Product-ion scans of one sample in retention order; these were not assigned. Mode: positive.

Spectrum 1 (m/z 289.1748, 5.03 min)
289.177 100
253.095 19
140.110 14
273.217 10
257.157 10
160.134 9
217.133 9
274.188 8
141.078 8
171.114 8
236.144 8
256.232 8
287.305 7
158.117 7
119.086 7
271.206 7
147.080 7
134.117 7
255.096 7
197.151 7
227.174 7
256.210 7
272.131 7
59.004 6
163.109 6
209.118 6
255.179 6
113.056 6

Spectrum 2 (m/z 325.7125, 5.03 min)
323.208 100
322.707 37
323.708 31
325.712 16
261.138 7
324.208 7
170.074 7
196.136 6
281.173 6
195.063 5
175.028 5
316.706 5
237.163 5
204.118 5
164.076 5
191.068 5
307.138 5
304.676 5
202.102 5
225.102 5
192.126 4
219.085 4
231.131 4
235.095 4
266.160 4
263.084 4
163.081 4
175.081 4

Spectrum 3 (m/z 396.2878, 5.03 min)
396.292 100
322.707 15
381.679 10
394.197 9
295.225 9
154.088 8
97.066 8
323.201 8
325.184 8
131.086 8
264.215 8
290.143 8
378.294 8
296.126 7
299.168 7
351.680 7
161.099 7
271.183 7
311.193 7
311.965 7
133.103 7
155.083 7
178.159 7
349.192 7
357.150 7
380.346 7
226.163 7
113.092 7

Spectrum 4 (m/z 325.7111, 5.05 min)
323.208 100
323.709 38
322.708 22
325.714 16
294.676 6
196.131 5
296.160 5
262.139 4
178.087 4
154.051 4
185.091 4
171.075 4
265.151 4
294.172 4
199.044 4
323.154 4
166.078 4
180.093 4
192.103 4
315.207 4
315.724 4
231.149 3
288.160 3
307.151 3
195.089 3
300.677 3
324.206 3
199.111 3

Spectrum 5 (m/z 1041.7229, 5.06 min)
628.441 100
629.443 34
630.442 10
631.445 4
395.043 3
627.760 3
140.153 3
438.294 3
238.993 3
435.291 3
774.409 3
159.076 3
634.304 3
314.723 2
583.540 2
376.746 2
322.716 2
629.017 2
657.282 2
706.210 2
583.323 2
800.317 2
438.219 2
736.950 2
436.295 2
677.428 2
786.305 2
953.580 2

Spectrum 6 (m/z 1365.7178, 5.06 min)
628.438 100
759.270 78
760.273 47
629.439 44
761.279 40
712.394 29
758.396 21
681.289 19
763.283 16
630.448 14
658.216 12
762.288 11
644.413 11
765.412 11
839.264 9
680.281 9
763.348 9
680.768 9
759.394 8
713.389 8
843.472 8
757.403 8
461.105 8
768.351 7
415.120 7
552.239 7
626.209 7
691.407 7

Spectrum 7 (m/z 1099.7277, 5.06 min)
628.440 100
629.443 50
630.449 23
644.406 9
651.120 8
747.870 6
237.126 6
525.805 6
690.408 6
307.084 5
494.279 5
628.636 5
495.330 5
1081.461 5
653.161 5
356.905 5
537.786 5
970.583 5
508.258 5
621.141 5
687.126 5
689.090 5
496.341 5
218.090 5
586.856 5
739.297 5
285.878 5
495.220 5

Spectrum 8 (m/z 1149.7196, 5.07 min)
628.439 100
629.444 56
544.279 11
630.442 10
546.274 7
373.685 4
374.227 4
548.472 4
626.499 4
548.312 4
379.152 3
271.180 3
264.131 3
325.037 3
223.263 3
396.294 3
670.367 3
929.490 3
290.760 3
626.412 3
627.426 3
679.271 3
680.374 3
835.395 3
748.431 3
828.335 3
251.173 3
1004.413 3

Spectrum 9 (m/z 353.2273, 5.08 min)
353.229 100
322.709 11
323.206 5
309.205 4
333.188 4
155.029 4
152.978 3
314.740 3
121.134 3
205.095 2
277.108 2
277.178 2
299.140 2
205.197 2
324.736 2
165.090 2
311.160 2
323.729 2
351.143 2
157.141 2
272.150 2
317.211 2
151.116 2
186.806 2
323.702 2
117.073 2
226.253 2
337.119 2

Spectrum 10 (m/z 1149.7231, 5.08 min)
628.439 100
629.442 46
544.276 16
630.446 13
545.284 5
546.276 5
549.361 5
548.309 3
629.031 3
550.317 3
547.279 3
625.940 3
629.852 3
679.263 3
680.296 3
544.016 2
626.250 2
756.110 2
562.216 2
649.418 2
433.652 2
612.281 2
573.317 2
607.479 2
645.398 2
618.095 2
682.405 2
162.059 2

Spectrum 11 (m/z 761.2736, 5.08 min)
628.441 100
759.276 46
629.439 42
712.391 41
761.279 26
647.302 20
644.405 16
438.277 14
759.410 13
645.404 12
630.450 12
713.410 11
564.280 10
758.394 10
648.313 10
579.264 10
649.312 9
383.216 9
714.394 9
237.065 9
288.920 9
320.101 9
322.714 9
634.294 9
520.175 8
330.679 8
628.593 8
650.306 8

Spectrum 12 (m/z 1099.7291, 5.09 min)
628.441 100
629.443 66
630.440 19
494.283 14
644.425 8
233.102 6
495.388 6
628.079 6
222.058 5
628.888 5
690.089 5
191.073 5
492.240 5
288.934 5
386.249 5
750.359 5
526.612 5
631.437 5
651.408 5
863.348 5
1053.401 4
689.101 4
609.149 4
660.379 4
674.422 4
302.197 4
456.442 4
548.192 4

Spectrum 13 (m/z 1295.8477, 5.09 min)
628.441 100
644.402 45
690.415 42
629.442 19
691.416 16
692.410 16
651.141 15
645.407 14
696.427 14
688.397 14
646.402 10
687.101 10
650.414 10
690.826 10
654.127 9
678.491 9
95.045 8
151.118 8
534.165 8
644.342 8
365.102 8
689.084 8
690.079 8
665.337 8
687.404 7
628.304 7
628.374 7
949.526 7

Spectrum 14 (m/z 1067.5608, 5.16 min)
544.281 100
545.287 44
546.276 32
628.438 28
547.286 14
549.319 14
548.303 12
550.315 9
630.455 9
1065.544 8
644.428 8
629.445 8
516.510 7
505.297 7
742.385 7
803.830 7
544.662 7
326.895 6
341.169 6
246.121 6
655.422 6
323.149 6
364.267 6
799.249 5
547.215 5
621.182 5
804.061 5
679.466 5

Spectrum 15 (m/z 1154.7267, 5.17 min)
628.441 100
629.444 90
630.447 24
546.276 9
545.281 9
544.279 9
547.280 8
548.307 8
550.313 6
549.307 3
631.448 2
555.260 2
594.892 2
780.374 2
551.300 2
644.399 2
651.119 2
630.349 2
630.536 2
183.115 2
344.770 2
632.757 2
1080.488 2
585.523 2
628.035 1
552.319 1
686.346 1
363.250 1

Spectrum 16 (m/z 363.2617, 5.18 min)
363.264 100
250.180 89
322.706 36
251.183 26
323.210 18
222.183 13
323.707 8
252.183 7
223.189 7
287.202 6
199.098 6
247.939 6
109.103 6
320.914 6
138.092 6
165.075 6
220.155 6
174.111 5
196.127 5
153.016 5
238.028 5
330.101 5
151.075 5
263.140 5
326.215 5
223.073 5
227.131 5
354.695 5

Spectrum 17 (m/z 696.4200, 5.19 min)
628.439 100
629.443 42
630.454 13
650.434 10
644.418 8
646.395 7
694.424 7
580.525 6
528.323 6
321.706 5
406.200 5
275.080 5
427.155 5
164.112 5
545.280 5
676.423 5
288.958 5
377.221 5
562.364 5
628.539 5
265.145 4
316.183 4
510.778 4
693.405 4
257.077 4
395.237 4
372.171 4
227.065 4

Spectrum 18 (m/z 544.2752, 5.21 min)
544.280 100
322.710 12
210.152 6
524.292 4
505.292 4
126.061 3
428.129 3
145.093 3
507.289 3
463.677 3
488.696 3
168.105 3
315.716 3
495.215 3
269.161 3
346.131 3
347.212 3
498.502 3
235.132 3
357.041 3
137.132 3
494.233 3
481.098 2
507.494 2
447.208 2
472.230 2
498.995 2
131.008 2

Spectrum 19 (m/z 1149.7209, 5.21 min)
628.440 100
629.443 34
544.278 11
630.446 7
546.280 4
545.280 4
627.340 2
631.457 2
548.303 1
628.534 1
630.126 1
628.351 1

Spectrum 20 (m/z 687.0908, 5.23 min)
644.407 100
687.094 46
645.410 39
410.076 31
264.033 29
628.428 18
412.079 17
653.128 15
652.129 13
210.063 13
629.434 13
644.490 12
463.240 11
323.217 11
248.145 10
607.121 10
260.139 9
382.141 9
550.160 9
617.454 9
660.306 9
655.131 9
465.281 9
167.108 9
322.700 9
432.311 9
516.320 9
362.214 8

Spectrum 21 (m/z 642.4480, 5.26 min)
642.453 100
640.430 15
488.317 8
640.268 8
393.277 7
225.159 7
429.143 7
608.201 7
295.158 7
410.089 7
496.563 7
640.940 7
284.164 6
371.179 6
434.905 6
640.771 6
244.165 6
376.835 6
410.841 6
259.197 6
514.658 6
586.587 6
339.899 6
132.102 6
150.090 6
301.189 6
456.217 6
590.265 6

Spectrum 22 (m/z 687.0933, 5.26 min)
644.405 100
687.099 29
628.439 23
410.082 22
651.131 20
412.073 19
652.114 17
322.706 14
653.123 13
645.412 13
264.029 10
449.277 10
495.357 10
452.084 10
642.389 9
432.257 9
167.152 8
251.139 8
263.133 8
352.065 8
685.372 8
651.028 8
263.110 8
398.262 8
545.339 8
271.085 8
301.171 8
684.184 8

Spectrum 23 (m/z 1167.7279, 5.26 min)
628.439 100
629.448 35
630.442 15
569.276 6
562.293 6
628.530 5
642.460 5
141.094 4
563.262 4
631.439 4
646.453 4
628.309 4
59.047 3
422.192 3
697.448 3
361.272 3
560.265 3
561.262 3
293.178 3
629.552 3
647.463 3
642.016 3
711.328 3
861.385 3
1113.780 3
1151.727 3
305.110 3
554.819 3

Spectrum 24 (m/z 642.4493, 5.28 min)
642.457 100
640.444 6
339.209 6
322.705 5
393.283 5
488.324 5
196.132 4
639.931 4
551.263 4
272.169 4
222.192 4
418.285 4
639.350 3
385.236 3
441.144 3
498.272 3
264.174 3
273.107 3
369.168 3
605.290 3
468.153 3
121.051 3
209.116 3
293.216 3
339.092 3
382.842 3
570.367 3
633.969 3

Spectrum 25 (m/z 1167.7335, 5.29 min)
628.439 100
629.442 40
630.443 12
642.454 6
562.289 6
570.285 5
564.293 5
569.272 5
481.190 4
561.282 4
557.278 4
557.340 4
282.226 4
578.446 4
632.447 4
1074.791 4
340.181 4
481.282 4
628.119 4
296.123 4
787.009 4
544.261 4
643.490 4
1134.618 4
660.225 4
561.340 3
575.340 3
534.212 3

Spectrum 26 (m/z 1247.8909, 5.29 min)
628.439 100
642.458 81
629.444 28
643.458 24
644.455 11
630.443 9
643.069 6
640.448 6
644.417 5
439.353 5
640.333 5
409.810 5
645.414 4
227.101 4
639.412 4
609.083 4
1195.686 4
628.364 4
880.384 4
632.440 4
756.320 4
514.658 3
1007.488 3
228.104 3
330.213 3
638.296 3
645.333 3
363.265 3

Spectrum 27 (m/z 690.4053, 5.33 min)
644.406 100
645.406 21
121.064 21
233.187 17
687.103 16
688.087 15
264.029 14
628.426 14
313.182 13
629.457 13
410.082 12
277.210 12
307.151 12
380.222 12
459.372 12
531.354 12
465.247 11
209.118 10
345.246 10
531.304 10
687.384 10
149.083 10
302.703 10
653.136 10
333.149 9
119.095 9
641.344 9
688.483 9

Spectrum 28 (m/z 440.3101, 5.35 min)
440.314 100
233.087 8
438.281 5
371.159 5
437.281 5
222.785 4
437.240 4
323.725 4
226.103 4
240.077 4
384.405 4
166.032 4
371.691 4
303.191 4
340.144 4
438.215 4
230.137 4
403.156 4
313.711 4
323.206 4
373.097 4
335.164 3
391.165 3
419.244 3
406.244 3
431.240 3
215.094 3
303.136 3

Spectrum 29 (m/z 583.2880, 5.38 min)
583.293 100
581.367 35
226.181 32
339.263 14
452.348 7
227.181 6
198.188 4
322.712 3
565.440 3
370.122 3
340.268 3
507.087 2
418.183 2
347.161 2
331.179 2
410.192 2
556.775 2
553.334 2
143.091 2
398.178 2
464.364 2
527.179 2
576.265 2
107.048 2
157.106 2
250.181 2
329.129 2
532.616 2

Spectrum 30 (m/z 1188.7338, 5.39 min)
583.291 100
628.440 53
584.295 37
629.442 25
585.292 14
569.264 4
630.449 3
626.431 3
583.534 3
801.066 3
634.374 2
642.454 2
586.297 2
582.257 2
498.205 2
585.368 2
538.165 2
665.414 2
515.167 2
629.009 2
721.415 2
564.342 2
741.268 2
376.182 2
588.339 2
498.316 2
897.326 2
1126.981 2

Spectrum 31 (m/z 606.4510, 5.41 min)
250.180 100
363.264 53
251.183 22
476.347 18
364.268 17
222.185 14
589.432 10
590.431 7
604.440 7
477.351 7
196.133 6
323.714 3
248.162 3
365.271 3
603.442 3
113.923 2
324.707 2
147.123 2
463.240 2
153.133 2
351.949 2
249.860 2
505.023 2
367.155 2
197.137 2
361.251 2
603.368 2
252.186 2

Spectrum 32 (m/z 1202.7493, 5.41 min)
583.292 100
584.292 48
642.455 43
643.455 17
585.289 11
628.439 8
629.437 5
586.295 5
640.455 5
600.256 5
314.949 5
315.182 4
587.288 4
223.133 4
600.315 4
363.131 4
599.264 4
329.031 3
394.248 3
583.381 3
645.094 3
634.975 3
643.330 3
643.830 3
753.322 3
439.344 3
646.323 3
783.417 3

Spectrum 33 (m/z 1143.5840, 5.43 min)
583.291 100
584.293 31
585.291 12
586.288 2
587.285 2
418.988 1
1006.974 1
582.732 1

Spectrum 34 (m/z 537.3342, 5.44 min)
537.338 100
212.075 7
344.651 6
262.907 6
498.804 5
259.116 5
180.034 5
347.680 5
470.510 5
325.177 5
349.091 5
355.242 5
171.062 5
192.007 5
259.071 5
322.702 5
460.135 5
534.326 5
448.282 5
156.048 5
190.084 5
155.066 5
196.015 5
168.069 4
513.195 4
214.045 4
337.167 4
347.190 4

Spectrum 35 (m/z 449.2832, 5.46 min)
449.286 100
156.072 5
112.051 5
447.288 4
127.037 4
408.078 4
414.211 4
128.061 4
322.717 4
419.701 4
349.147 4
418.736 4
383.164 3
194.069 3
221.098 3
199.093 3
240.111 3
304.099 3
121.031 3
217.189 3
243.117 3
296.763 3
310.139 3
324.223 3
336.217 3
337.164 3
386.170 3
439.744 3

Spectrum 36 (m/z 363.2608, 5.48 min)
361.232 100
363.259 22
248.111 9
229.123 9
251.126 8
315.719 8
128.835 8
323.205 8
250.182 7
322.703 7
193.087 7
195.008 7
121.099 7
269.057 7
265.157 6
287.323 6
169.072 6
325.683 6
124.846 6
361.162 6
244.140 6
339.902 6
109.063 6
294.935 6
314.906 6
321.184 6
308.150 5
226.953 5

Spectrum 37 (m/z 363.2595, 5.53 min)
361.235 100
250.179 14
363.255 9
74.894 7
361.348 7
232.139 7
115.041 7
222.067 7
334.130 6
244.074 6
251.098 6
307.123 6
222.187 6
253.085 6
330.719 6
99.989 6
221.181 6
311.192 6
158.967 5
209.931 5
346.260 5
241.071 5
359.927 5
316.891 5
176.069 5
230.079 5
268.144 5
278.075 5

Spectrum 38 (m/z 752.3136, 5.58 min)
752.321 100
133.089 12
462.850 11
312.169 11
640.378 10
741.224 10
203.022 10
460.669 10
645.788 10
750.455 10
604.712 10
750.404 9
559.206 9
560.406 9
565.231 9
589.400 9
317.178 9
337.244 9
423.252 9
572.174 9
347.098 9
499.178 9
523.362 9
731.741 9
705.723 9
750.578 9
325.105 8
532.750 8

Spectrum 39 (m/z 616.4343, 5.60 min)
616.438 100
377.278 66
264.194 50
603.461 48
250.183 46
614.432 42
262.180 29
490.346 26
491.374 26
476.349 25
363.268 23
226.187 23
271.120 23
431.177 22
221.154 22
225.087 22
433.718 21
149.141 21
269.086 21
527.659 20
291.196 20
577.775 20
578.436 20
292.200 19
311.164 19
574.227 19
389.160 18
538.146 18

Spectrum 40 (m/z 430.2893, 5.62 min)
430.293 100
411.272 12
262.217 10
427.265 10
358.230 9
333.130 9
226.148 9
332.165 8
162.049 8
428.752 8
148.081 8
244.090 8
282.908 8
213.117 8
412.295 8
350.897 7
375.183 7
420.697 7
199.100 7
303.697 7
245.145 7
299.240 7
413.285 7
428.097 7
248.101 7
309.134 7
315.189 7
373.185 7

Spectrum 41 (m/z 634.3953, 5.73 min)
634.401 100
630.438 55
279.157 45
317.208 36
587.353 36
588.354 36
149.102 34
569.347 29
433.188 29
320.149 27
150.095 27
359.220 27
311.206 26
560.359 26
326.682 26
348.187 26
319.137 25
372.884 25
291.188 24
194.936 23
237.077 23
350.174 23
533.308 23
309.173 23
203.073 22
235.123 22
270.063 22
297.175 22

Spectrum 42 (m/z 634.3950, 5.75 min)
634.402 100
587.353 28
307.184 24
279.156 24
291.193 20
559.324 20
631.383 20
509.860 18
493.773 17
631.265 17
322.710 17
556.366 17
558.603 17
450.737 17
631.449 17
497.237 16
301.260 16
158.965 16
542.063 16
631.865 15
283.269 15
419.204 15
625.737 15
334.137 15
173.072 14
197.097 14
150.102 14
221.160 14

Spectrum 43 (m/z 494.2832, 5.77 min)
494.286 100
236.085 15
208.096 14
155.103 12
237.095 10
383.157 10
237.126 9
314.284 8
109.101 7
129.075 7
196.090 7
322.702 7
330.195 7
195.135 7
213.152 7
313.269 7
113.056 7
121.029 7
324.169 7
461.287 7
133.986 6
224.141 6
250.930 6
378.102 6
258.191 6
309.204 6
372.117 6
428.187 6

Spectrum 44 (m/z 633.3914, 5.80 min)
633.397 100
291.193 12
317.206 10
630.445 9
559.339 9
279.156 8
631.367 7
615.385 7
371.169 7
587.346 7
545.319 6
629.446 6
631.284 5
631.100 5
226.948 5
347.173 5
349.240 5
219.191 5
249.140 4
295.243 4
394.347 4
430.905 4
442.298 4
505.941 4
531.288 4
322.698 4
355.065 4
502.839 4

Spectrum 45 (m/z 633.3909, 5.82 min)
633.398 100
291.196 9
359.214 6
630.448 6
531.292 5
631.285 4
301.150 4
631.360 4
587.354 3
419.200 3
615.372 3
143.072 3
503.683 3
512.668 3
617.395 3
331.143 3
167.072 3
203.042 3
319.161 3
279.158 3
181.103 3
362.086 3
392.122 3
149.024 3
366.210 3
317.213 3
543.339 3
616.385 3

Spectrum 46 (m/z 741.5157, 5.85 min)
741.521 100
739.431 19
355.193 12
409.246 11
574.342 10
739.361 10
723.839 10
211.106 10
657.870 10
341.114 9
347.213 9
368.014 9
394.668 9
525.413 9
405.923 9
629.327 9
721.517 9
577.279 9
585.310 9
730.875 9
736.983 9
91.942 8
197.970 8
235.120 8
313.168 8
377.237 8
722.319 8
161.886 8

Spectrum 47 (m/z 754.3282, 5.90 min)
754.335 100
304.211 12
140.058 12
132.990 11
293.175 11
500.655 11
565.406 11
135.001 10
163.114 10
391.212 10
226.950 10
225.159 10
572.298 10
123.120 10
159.073 10
409.326 10
345.139 9
522.502 9
334.195 9
557.062 9
633.392 9
315.193 8
362.207 8
525.203 8
535.261 8
582.156 8
335.164 8
361.204 8

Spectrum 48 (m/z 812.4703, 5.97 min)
812.477 100
693.419 4
769.460 3
750.474 3
335.209 3
809.465 3
800.953 3
696.423 2
135.001 2
257.185 2
480.242 2
161.054 2
691.368 2
249.108 2
261.116 2
768.748 2
654.733 2
658.619 2
795.473 2
629.386 2
794.488 2
401.245 2
480.325 2
809.418 2
222.162 2
281.173 2
318.064 2
363.260 2

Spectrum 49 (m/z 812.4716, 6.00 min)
812.476 100
750.478 7
694.419 5
693.417 4
690.362 3
695.415 3
288.147 2
434.228 2
691.365 2
187.054 2
674.711 2
231.924 2
422.298 2
389.144 2
411.167 2
342.187 2
677.278 2
755.929 2
192.081 2
694.838 2
704.998 2
281.183 2
771.432 2
788.007 2
598.345 2
692.385 2
794.460 2
809.408 2

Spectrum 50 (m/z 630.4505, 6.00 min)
630.455 100
628.439 12
379.266 8
279.149 3
612.446 3
324.219 3
531.299 2
539.763 2
593.726 2
628.932 2
388.281 2
248.173 2
557.268 2
322.198 2
628.575 2
323.712 2
133.100 2
220.938 2
239.177 2
545.293 2
627.413 2
121.068 2
168.100 2
207.102 2
233.113 2
308.194 2
558.462 2
619.273 2

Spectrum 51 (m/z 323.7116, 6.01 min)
323.714 100
321.200 10
213.128 8
259.171 8
233.080 8
309.134 8
227.115 7
285.101 7
214.097 7
204.127 7
229.919 7
281.166 7
95.086 7
176.077 7
203.107 7
266.234 7
284.301 7
232.021 7
143.058 6
268.163 6
311.297 6
151.116 6
195.135 6
122.998 6
147.080 6
215.176 6
293.052 6
317.695 6

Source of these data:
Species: Cyanobacteria
Instrument: maXis
Preparation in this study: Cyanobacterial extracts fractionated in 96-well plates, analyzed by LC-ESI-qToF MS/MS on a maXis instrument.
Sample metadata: method: LC-ESI-qToF MS/MS, maXis
Dataset: Cyanobacteria
